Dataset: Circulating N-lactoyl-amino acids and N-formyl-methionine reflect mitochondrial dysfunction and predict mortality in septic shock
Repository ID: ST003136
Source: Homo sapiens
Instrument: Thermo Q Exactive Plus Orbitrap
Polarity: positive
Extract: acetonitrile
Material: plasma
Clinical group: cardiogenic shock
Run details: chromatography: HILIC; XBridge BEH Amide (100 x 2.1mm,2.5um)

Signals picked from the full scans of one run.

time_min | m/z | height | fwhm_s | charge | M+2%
5.91 | 441.094 | 8.3e5 | 5 | - | -
5.91 | 789.022 | 7.8e5 | 6 | - | -
5.91 | 172.980 | 6.9e5 | 32 | - | -
5.91 | 622.995 | 6.5e5 | 5 | - | -
5.91 | 523.097 | 6.4e5 | 5 | - | -
5.91 | 540.992 | 6.2e5 | 7 | - | -
5.91 | 593.973 | 6.1e5 | 6 | - | -
5.91 | 377.028 | 5.9e5 | 7 | - | -
5.91 | 687.103 | 5.7e5 | 5 | - | -
5.91 | 499.989 | 5.5e5 | 6 | - | -
5.91 | 605.099 | 5.0e5 | 5 | - | -
5.91 | 253.015 | 4.9e5 | 6 | - | -
5.91 | 929.067 | 4.8e5 | 5 | - | -
5.91 | 268.853 | 4.5e5 | 17 | - | -
5.91 | 541.033 | 4.2e5 | 6 | - | -
5.91 | 734.018 | 3.8e5 | 6 | 2 | -
5.91 | 603.034 | 3.7e5 | 5 | - | -
5.91 | 775.019 | 3.6e5 | 6 | - | -
5.91 | 634.974 | 3.5e5 | 7 | - | -
5.91 | 732.998 | 3.5e5 | 14 | - | -
5.91 | 486.488 | 3.4e5 | 15 | - | -
5.91 | 101.071 | 3.0e5 | 7 | - | -
5.91 | 552.971 | 2.7e5 | 6 | - | -
5.91 | 566.974 | 2.7e5 | 5 | - | -
5.91 | 269.030 | 2.7e5 | 9 | - | -
5.93 | 104.957 | 5.1e5 | 18 | - | -
5.93 | 123.053 | 2.6e5 | 6 | - | -
5.95 | 797.459 | 4.2e5 | 18 | - | -
5.95 | 610.055 | 3.0e5 | 8 | - | -
5.97 | 282.043 | 8.4e5 | 10 | - | -
5.97 | 187.002 | 7.6e5 | 24 | - | -
5.97 | 481.036 | 6.8e5 | 6 | - | -
5.97 | 364.047 | 5.9e5 | 8 | - | -
5.97 | 563.038 | 5.5e5 | 5 | - | -
5.97 | 257.009 | 5.1e5 | 6 | - | -
5.97 | 110.071 | 4.4e5 | 9 | - | -
5.97 | 662.975 | 3.5e5 | 15 | - | -
5.97 | 560.028 | 3.5e5 | 5 | - | -
5.97 | 528.052 | 3.5e5 | 8 | - | -
5.97 | 304.026 | 3.2e5 | 8 | - | -
5.97 | 504.997 | 2.8e5 | 6 | - | -
5.99 | 434.217 | 8.5e5 | 8 | 1 | -
5.99 | 399.033 | 8.3e5 | 7 | - | -
5.99 | 340.991 | 7.4e5 | 6 | - | -
5.99 | 106.050 | 6.0e5 | 8 | - | -
5.99 | 478.025 | 5.5e5 | 7 | - | -
5.99 | 396.023 | 5.4e5 | 7 | - | -
5.99 | 337.981 | 4.9e5 | 6 | - | -
5.99 | 422.994 | 3.7e5 | 6 | - | -
5.99 | 281.009 | 3.4e5 | 8 | - | -
5.99 | 419.983 | 3.3e5 | 5 | - | -
5.99 | 586.999 | 2.9e5 | 6 | - | -
5.99 | 645.041 | 2.6e5 | 6 | - | -
5.99 | 745.622 | 2.0e5 | 32 | - | -
5.99 | 106.971 | 1.3e5 | 14 | - | -
6.01 | 296.066 | 6.0e5 | 6 | - | -
6.01 | 423.033 | 4.3e5 | 6 | - | -
6.01 | 587.040 | 3.5e5 | 7 | - | -
6.01 | 505.037 | 3.4e5 | 6 | - | -
6.01 | 269.142 | 2.8e5 | 6 | - | -
6.01 | 199.006 | 2.4e5 | 6 | - | -
6.01 | 786.985 | 1.7e5 | 7 | - | -
6.01 | 186.967 | 1.6e5 | 29 | - | -
6.03 | 128.949 | 7.6e5 | 22 | - | -
6.03 | 250.102 | 6.8e5 | 6 | - | -
6.03 | 109.026 | 2.9e5 | 5 | - | -
6.03 | 414.108 | 2.4e5 | 5 | - | -
6.03 | 926.883 | 2.2e5 | 13 | - | -
6.03 | 138.013 | 1.2e5 | 12 | - | -
6.05 | 261.046 | 4.6e5 | 5 | - | -
6.05 | 239.064 | 3.4e5 | 5 | - | -
6.05 | 803.877 | 2.6e5 | 15 | - | -
6.05 | 592.954 | 1.9e5 | 16 | - | -
6.06 | 217.082 | 4.0e5 | 7 | - | -
6.06 | 766.928 | 2.2e5 | 16 | - | -
6.06 | 792.399 | 1.8e5 | 14 | - | -
6.06 | 815.859 | 1.8e5 | 8 | - | -
6.06 | 178.009 | 1.3e5 | 7 | - | -
6.08 | 586.891 | 7.9e5 | 17 | - | -
6.08 | 520.919 | 6.5e5 | 22 | - | -
6.08 | 378.062 | 5.4e5 | 10 | - | -
6.08 | 140.068 | 4.3e5 | 25 | - | -
6.08 | 353.093 | 3.5e5 | 5 | - | -
6.08 | 378.921 | 2.6e5 | 22 | - | -
6.08 | 460.065 | 1.8e5 | 6 | - | -
6.08 | 80.948 | 1.6e5 | 17 | - | -
6.08 | 856.861 | 1.6e5 | 18 | - | -
6.08 | 83.060 | 1.5e5 | 9 | - | -
6.08 | 652.920 | 1.1e5 | 7 | - | -
6.10 | 466.076 | 7.7e5 | 6 | - | -
6.10 | 90.977 | 7.4e5 | 36 | - | -
6.10 | 504.888 | 6.7e5 | 18 | - | -
6.10 | 548.079 | 6.2e5 | 7 | - | -
6.10 | 630.082 | 5.4e5 | 7 | - | -
6.10 | 627.891 | 5.1e5 | 17 | - | -
6.10 | 253.999 | 5.1e5 | 6 | - | -
6.10 | 356.913 | 4.9e5 | 20 | - | -
6.10 | 296.059 | 4.4e5 | 7 | - | -
6.10 | 378.012 | 4.1e5 | 6 | - | -
6.10 | 460.015 | 3.5e5 | 5 | - | -
6.10 | 408.034 | 3.3e5 | 6 | - | -
6.10 | 463.886 | 3.2e5 | 17 | - | -
6.10 | 336.002 | 2.4e5 | 5 | - | -
6.10 | 153.063 | 2.3e5 | 6 | - | -
6.10 | 557.869 | 2.3e5 | 9 | - | -
6.10 | 309.129 | 2.1e5 | 5 | - | -
6.10 | 313.143 | 2.1e5 | 8 | - | -
6.10 | 542.068 | 2.0e5 | 5 | - | -
6.10 | 446.846 | 2.0e5 | 6 | - | -
6.10 | 542.018 | 1.9e5 | 6 | - | -
6.10 | 712.084 | 1.8e5 | 6 | - | -
6.10 | 915.402 | 1.7e5 | 6 | - | -
6.10 | 490.037 | 1.7e5 | 5 | - | -
6.10 | 648.891 | 1.7e5 | 14 | - | -
6.10 | 493.408 | 1.6e5 | 13 | - | -
6.12 | 294.938 | 3.7e5 | 26 | - | -
6.12 | 152.079 | 3.4e5 | 5 | - | -
6.12 | 482.906 | 2.7e5 | 21 | - | -
6.12 | 938.863 | 2.3e5 | 12 | - | -
6.12 | 575.412 | 2.1e5 | 10 | - | -
6.12 | 598.871 | 2.0e5 | 5 | - | -
6.12 | 762.877 | 1.9e5 | 10 | - | -
6.12 | 733.856 | 1.8e5 | 6 | - | -
6.12 | 113.071 | 1.7e5 | 6 | - | -
6.12 | 296.918 | 1.6e5 | 5 | - | -
6.14 | 615.912 | 8.7e5 | 17 | - | -
6.14 | 422.885 | 4.9e5 | 17 | - | -
6.14 | 428.124 | 4.4e5 | 5 | - | -
6.14 | 709.895 | 4.3e5 | 14 | - | -
6.14 | 844.881 | 3.6e5 | 12 | - | -
6.14 | 104.980 | 3.3e5 | 33 | - | -
6.14 | 698.416 | 2.8e5 | 12 | - | -
6.14 | 346.121 | 2.7e5 | 6 | - | -
6.14 | 123.042 | 2.7e5 | 5 | - | -
6.14 | 318.900 | 2.6e5 | 14 | - | -
6.14 | 268.966 | 2.6e5 | 17 | - | -
6.14 | 520.945 | 2.3e5 | 21 | - | -
6.14 | 774.857 | 2.0e5 | 17 | - | -
6.14 | 102.055 | 2.0e5 | 8 | - | -
6.14 | 967.885 | 1.9e5 | 16 | - | -
6.14 | 626.884 | 1.5e5 | 10 | - | -
6.16 | 533.909 | 8.0e5 | 15 | - | -
6.16 | 779.917 | 7.9e5 | 16 | 1 | -
6.16 | 105.028 | 6.0e5 | 8 | - | -
6.16 | 791.899 | 5.4e5 | 14 | 1 | -
6.16 | 460.923 | 4.9e5 | 17 | - | -
6.16 | 439.925 | 4.4e5 | 15 | - | -
6.16 | 104.980 | 3.9e5 | 14 | - | -
6.16 | 104.977 | 3.4e5 | 13 | - | -
6.16 | 292.976 | 3.0e5 | 10 | - | -
6.16 | 955.903 | 2.8e5 | 17 | - | -
6.16 | 657.414 | 2.8e5 | 13 | - | -
6.16 | 903.424 | 2.8e5 | 17 | - | -
6.16 | 885.882 | 2.5e5 | 20 | - | -
6.16 | 268.936 | 2.4e5 | 8 | - | -
6.16 | 868.956 | 2.3e5 | 17 | - | -
6.16 | 706.932 | 2.0e5 | 20 | - | -
6.16 | 680.874 | 1.8e5 | 18 | - | -
6.16 | 739.909 | 1.6e5 | 12 | - | -
6.16 | 787.959 | 1.6e5 | 8 | - | -
6.16 | 488.943 | 1.2e5 | 13 | - | -
6.18 | 832.900 | 8.9e5 | 22 | 1 | -
6.18 | 492.907 | 7.5e5 | 16 | - | -
6.18 | 645.434 | 4.7e5 | 10 | 2 | -
6.18 | 128.960 | 4.3e5 | 16 | - | -
6.18 | 810.915 | 4.0e5 | 14 | - | -
6.18 | 684.925 | 3.8e5 | 20 | - | -
6.18 | 542.927 | 3.2e5 | 28 | - | -
6.18 | 989.983 | 2.6e5 | 6 | - | -
6.18 | 269.987 | 1.8e5 | 10 | - | -
6.20 | 704.953 | 8.1e5 | 22 | - | -
6.20 | 861.921 | 6.8e5 | 18 | - | -
6.20 | 720.014 | 6.7e5 | 7 | - | -
6.20 | 820.919 | 6.7e5 | 20 | - | -
6.20 | 87.977 | 6.3e5 | 36 | - | -
6.20 | 943.924 | 6.2e5 | 9 | - | -
6.20 | 602.922 | 6.2e5 | 18 | - | -
6.20 | 914.903 | 5.9e5 | 17 | - | -
6.20 | 742.967 | 5.4e5 | 12 | - | -
6.20 | 727.436 | 5.3e5 | 10 | - | -
6.20 | 564.909 | 4.6e5 | 15 | - | -
6.20 | 563.431 | 4.3e5 | 17 | - | -
6.20 | 104.998 | 4.1e5 | 18 | - | -
6.20 | 950.961 | 3.5e5 | 17 | - | -
6.20 | 451.905 | 3.3e5 | 17 | - | -
6.20 | 624.929 | 3.2e5 | 22 | - | -
6.20 | 87.218 | 3.0e5 | 6 | - | -
6.20 | 978.003 | 2.9e5 | 5 | - | -
6.20 | 739.417 | 2.9e5 | 14 | - | -
6.20 | 481.428 | 2.9e5 | 18 | - | -
6.20 | 123.003 | 2.4e5 | 28 | - | -
6.20 | 616.413 | 2.4e5 | 22 | - | -
6.20 | 944.425 | 2.2e5 | 15 | - | -
6.20 | 874.401 | 2.1e5 | 12 | - | -
6.22 | 270.977 | 7.9e5 | 35 | - | -
6.22 | 756.458 | 7.8e5 | 9 | - | -
6.22 | 674.455 | 7.4e5 | 8 | 2 | -
6.22 | 75.444 | 7.2e5 | 7 | - | -
6.22 | 228.022 | 7.0e5 | 33 | - | -
6.22 | 510.449 | 6.9e5 | 16 | - | -
6.22 | 715.457 | 6.5e5 | 10 | - | -
6.22 | 797.459 | 6.3e5 | 8 | - | -
6.22 | 187.007 | 6.1e5 | 8 | - | -
6.22 | 873.900 | 5.5e5 | 14 | - | -
6.22 | 78.107 | 5.5e5 | 8 | - | -
6.22 | 686.435 | 4.7e5 | 20 | - | -
6.22 | 867.482 | 4.5e5 | 8 | - | -
6.22 | 879.462 | 4.4e5 | 8 | - | -
6.22 | 814.499 | 4.4e5 | 6 | - | -
6.22 | 638.011 | 4.1e5 | 7 | 2 | -
6.22 | 984.925 | 3.8e5 | 9 | - | -
6.22 | 908.484 | 3.7e5 | 5 | - | -
6.22 | 545.889 | 3.5e5 | 16 | - | -
6.22 | 212.972 | 3.3e5 | 24 | - | -
6.22 | 187.080 | 2.8e5 | 33 | - | -
6.22 | 93.667 | 2.6e5 | 5 | - | -
6.22 | 360.946 | 2.5e5 | 10 | - | -
6.22 | 862.422 | 2.4e5 | 18 | - | -
6.22 | 679.515 | 2.3e5 | 7 | - | -
6.22 | 664.997 | 2.2e5 | 8 | - | -
6.22 | 459.921 | 1.8e5 | 20 | - | -
6.22 | 96.329 | 1.7e5 | 5 | - | -
6.22 | 788.935 | 1.5e5 | 20 | - | -
6.22 | 73.238 | 1.3e5 | 7 | - | -
6.24 | 668.893 | 9.0e5 | 21 | - | -
6.24 | 744.477 | 8.9e5 | 7 | - | -
6.24 | 785.479 | 8.7e5 | 7 | - | -
6.24 | 919.963 | 8.6e5 | 8 | 2 | -
6.24 | 738.916 | 8.6e5 | 20 | - | -
6.24 | 931.943 | 8.2e5 | 8 | - | -
6.24 | 551.451 | 8.2e5 | 21 | 2 | -
6.24 | 691.495 | 7.7e5 | 7 | - | -
6.24 | 896.002 | 7.1e5 | 7 | - | -
6.24 | 728.914 | 5.9e5 | 20 | - | -
6.24 | 802.018 | 5.8e5 | 7 | - | -
6.24 | 646.912 | 5.7e5 | 20 | - | -
6.24 | 838.460 | 5.1e5 | 7 | 2 | -
6.24 | 104.999 | 4.6e5 | 12 | - | -
6.24 | 809.440 | 4.4e5 | 10 | - | -
6.24 | 891.444 | 4.4e5 | 6 | 2 | -
6.24 | 850.441 | 4.1e5 | 14 | - | -
6.24 | 469.448 | 4.1e5 | 15 | - | -
6.24 | 105.005 | 4.0e5 | 13 | - | -
6.24 | 84.556 | 3.7e5 | 6 | - | -
6.24 | 884.020 | 3.0e5 | 5 | - | -
6.24 | 824.970 | 2.9e5 | 10 | - | -
6.24 | 780.419 | 2.9e5 | 17 | - | -
6.24 | 187.011 | 2.3e5 | 15 | - | -
6.24 | 442.950 | 1.9e5 | 22 | - | -
6.24 | 966.022 | 1.8e5 | 6 | - | -
6.24 | 71.657 | 1.8e5 | 16 | - | -
6.24 | 128.963 | 1.7e5 | 13 | - | -
6.24 | 892.919 | 1.6e5 | 7 | - | -
6.24 | 572.961 | 1.5e5 | 12 | - | -
6.24 | 974.923 | 1.5e5 | 7 | - | -
6.24 | 256.300 | 1.5e5 | 9 | - | -
6.24 | 253.974 | 1.4e5 | 6 | - | -
6.24 | 128.970 | 1.4e5 | 12 | - | -
6.24 | 145.988 | 1.4e5 | 15 | - | -
6.24 | 427.945 | 1.1e5 | 8 | - | -
6.26 | 574.910 | 8.8e5 | 16 | - | -
6.26 | 518.966 | 6.3e5 | 22 | - | -
6.26 | 786.954 | 6.2e5 | 26 | - | -
6.26 | 902.922 | 5.1e5 | 18 | - | -
6.26 | 268.854 | 4.9e5 | 8 | - | -
6.26 | 604.433 | 4.7e5 | 12 | - | -
6.26 | 996.906 | 4.1e5 | 8 | - | -
6.26 | 481.930 | 4.0e5 | 17 | - | -
6.26 | 522.430 | 3.7e5 | 18 | - | -
6.26 | 278.944 | 3.6e5 | 33 | - | -
6.26 | 186.911 | 2.7e5 | 10 | - | -
6.26 | 524.952 | 2.7e5 | 13 | - | -
6.26 | 554.999 | 2.7e5 | 29 | - | -
6.26 | 415.958 | 2.7e5 | 23 | - | -
6.26 | 575.976 | 2.4e5 | 9 | - | -
6.26 | 169.980 | 2.3e5 | 36 | - | -
6.26 | 973.947 | 2.0e5 | 8 | - | -
6.26 | 128.905 | 1.9e5 | 35 | - | -
6.26 | 906.973 | 1.5e5 | 8 | - | -
6.26 | 449.982 | 1.4e5 | 10 | - | -
6.28 | 438.916 | 7.9e5 | 17 | - | -
6.28 | 128.950 | 6.7e5 | 5 | - | -
6.28 | 400.903 | 3.3e5 | 18 | - | -
6.30 | 585.011 | 5.6e5 | 3 | - | -
6.30 | 340.882 | 4.2e5 | 6 | - | -
6.30 | 318.900 | 3.9e5 | 6 | - | -
6.30 | 650.982 | 3.3e5 | 3 | - | -
6.30 | 296.918 | 2.3e5 | 3 | - | -
6.30 | 208.939 | 1.7e5 | 3 | - | -
6.30 | 106.971 | 1.5e5 | 8 | - | -
6.30 | 212.936 | 1.5e5 | 3 | - | -
6.31 | 443.013 | 8.6e5 | 5 | 1 | 19
6.31 | 244.079 | 2.8e5 | 5 | - | -
6.31 | 779.029 | 2.1e5 | 6 | - | -
6.31 | 247.004 | 1.0e5 | 6 | - | -
6.31 | 488.974 | 1.0e5 | 5 | - | -
6.31 | 539.094 | 7.2e4 | 5 | - | -
6.31 | 928.982 | 7.2e4 | 5 | - | -
6.33 | 695.072 | 7.4e5 | 6 | 1 | 43
6.33 | 717.054 | 6.6e5 | 6 | 1 | 32
6.33 | 155.043 | 5.4e5 | 7 | - | -
6.33 | 739.036 | 4.6e5 | 6 | 1 | 38
6.33 | 151.048 | 3.6e5 | 7 | - | -
6.33 | 375.005 | 2.4e5 | 6 | - | -
6.33 | 209.073 | 2.3e5 | 7 | - | -
6.33 | 159.113 | 1.9e5 | 7 | - | -
6.33 | 396.987 | 1.7e5 | 6 | - | -
6.33 | 157.074 | 1.5e5 | 12 | - | -
6.33 | 241.129 | 1.5e5 | 5 | - | -
6.33 | 823.019 | 1.3e5 | 5 | 1 | -
6.33 | 173.128 | 1.0e5 | 7 | - | -
6.33 | 78.765 | 1.0e5 | 5 | - | -
6.33 | 717.555 | 7.8e4 | 5 | - | -
6.33 | 98.060 | 7.6e4 | 21 | - | -
6.33 | 124.024 | 5.4e4 | 7 | - | -
6.35 | 381.079 | 4.9e5 | 6 | 1 | -
6.35 | 80.049 | 4.3e5 | 36 | - | -
6.35 | 165.051 | 3.4e5 | 8 | - | -
6.35 | 353.023 | 2.6e5 | 5 | - | -
6.35 | 318.129 | 1.6e5 | 21 | - | -
6.35 | 95.060 | 1.4e5 | 13 | - | -
6.35 | 262.081 | 1.4e5 | 5 | - | -
6.35 | 227.064 | 1.1e5 | 5 | - | -
6.35 | 288.119 | 1.1e5 | 6 | - | -
6.35 | 263.087 | 9.4e4 | 6 | - | -
6.35 | 331.111 | 9.3e4 | 5 | - | -
6.35 | 261.077 | 7.2e4 | 6 | - | -
6.35 | 259.060 | 6.0e4 | 7 | - | -
6.35 | 142.035 | 5.8e4 | 6 | - | -
6.35 | 332.145 | 5.1e4 | 13 | - | -
6.35 | 199.069 | 4.7e4 | 7 | - | -
6.35 | 167.048 | 4.5e4 | 7 | - | -
6.35 | 134.081 | 3.6e4 | 13 | - | -
6.37 | 376.142 | 7.1e5 | 8 | - | -
6.37 | 217.155 | 2.6e5 | 7 | - | -
6.37 | 214.059 | 2.0e5 | 8 | - | -
6.37 | 185.032 | 1.9e5 | 7 | - | -
6.37 | 146.118 | 1.5e5 | 15 | - | -
6.37 | 324.149 | 7.4e4 | 20 | - | -
6.37 | 96.068 | 6.0e4 | 12 | - | -
6.37 | 109.076 | 5.8e4 | 15 | - | -
6.37 | 289.071 | 5.7e4 | 8 | - | -
6.37 | 375.139 | 5.6e4 | 6 | - | -
6.37 | 187.144 | 4.5e4 | 5 | - | -
6.37 | 138.066 | 3.9e4 | 18 | - | -
6.39 | 263.124 | 3.7e5 | 9 | 1 | -
6.39 | 359.124 | 1.3e5 | 11 | - | -
6.39 | 395.117 | 1.1e5 | 9 | - | -
6.39 | 180.898 | 7.7e4 | 5 | - | -
6.39 | 93.045 | 6.3e4 | 11 | - | -
6.39 | 143.154 | 5.7e4 | 7 | - | -
6.39 | 288.087 | 5.7e4 | 11 | - | -
6.39 | 367.121 | 4.6e4 | 6 | - | -
6.39 | 115.095 | 3.5e4 | 18 | - | -
6.39 | 206.067 | 3.4e4 | 17 | - | -
6.41 | 434.217 | 4.2e5 | 20 | 1 | -
6.41 | 392.116 | 2.1e5 | 10 | - | -
6.41 | 81.045 | 1.1e5 | 106 | - | -
6.41 | 450.212 | 7.1e4 | 15 | - | -
6.41 | 279.044 | 6.0e4 | 6 | - | -
6.41 | 501.198 | 3.9e4 | 7 | - | -
6.41 | 266.124 | 3.9e4 | 5 | - | -
6.41 | 349.171 | 3.5e4 | 9 | - | -
6.43 | 257.074 | 4.4e5 | 12 | 1 | -
6.43 | 194.033 | 2.0e5 | 11 | - | -
6.43 | 279.056 | 1.8e5 | 7 | - | -
6.43 | 257.062 | 1.4e5 | 11 | - | -
6.43 | 156.072 | 9.7e4 | 9 | - | -
6.43 | 229.129 | 8.6e4 | 7 | - | -
6.43 | 153.158 | 7.3e4 | 21 | - | -
6.43 | 232.129 | 6.7e4 | 5 | - | -
6.43 | 82.052 | 5.8e4 | 13 | - | -
6.43 | 122.071 | 4.2e4 | 15 | - | -
6.43 | 112.087 | 3.9e4 | 15 | - | -
6.43 | 780.551 | 3.3e4 | 5 | - | -
6.45 | 111.055 | 2.4e5 | 21 | - | -
6.45 | 637.296 | 1.7e5 | 11 | 1 | -
6.45 | 191.066 | 1.6e5 | 11 | - | -
6.45 | 301.038 | 1.2e5 | 6 | - | -
6.45 | 337.153 | 1.2e5 | 11 | - | -
6.45 | 250.892 | 1.1e5 | 7 | - | -
6.45 | 108.056 | 9.0e4 | 18 | - | -
6.45 | 399.127 | 8.8e4 | 7 | - | -
6.45 | 184.920 | 8.3e4 | 7 | - | -
6.45 | 288.004 | 6.9e4 | 7 | - | -
6.45 | 323.020 | 5.6e4 | 5 | - | -
6.45 | 446.846 | 5.5e4 | 5 | - | -
6.45 | 290.884 | 5.0e4 | 6 | - | -
6.45 | 89.042 | 4.9e4 | 9 | - | -
6.45 | 349.110 | 4.9e4 | 5 | - | -
6.45 | 245.113 | 4.5e4 | 6 | - | -
6.45 | 424.864 | 3.9e4 | 5 | - | -
6.45 | 213.048 | 3.8e4 | 7 | - | -
6.45 | 275.072 | 3.4e4 | 6 | - | -
6.45 | 332.894 | 3.2e4 | 6 | - | -
6.48 | 420.201 | 4.6e4 | 17 | - | -
6.50 | 132.077 | 4.3e5 | 11 | - | -
6.50 | 124.087 | 2.7e5 | 21 | - | -
6.50 | 145.097 | 1.3e5 | 7 | - | -
6.50 | 352.888 | 9.5e4 | 9 | - | -
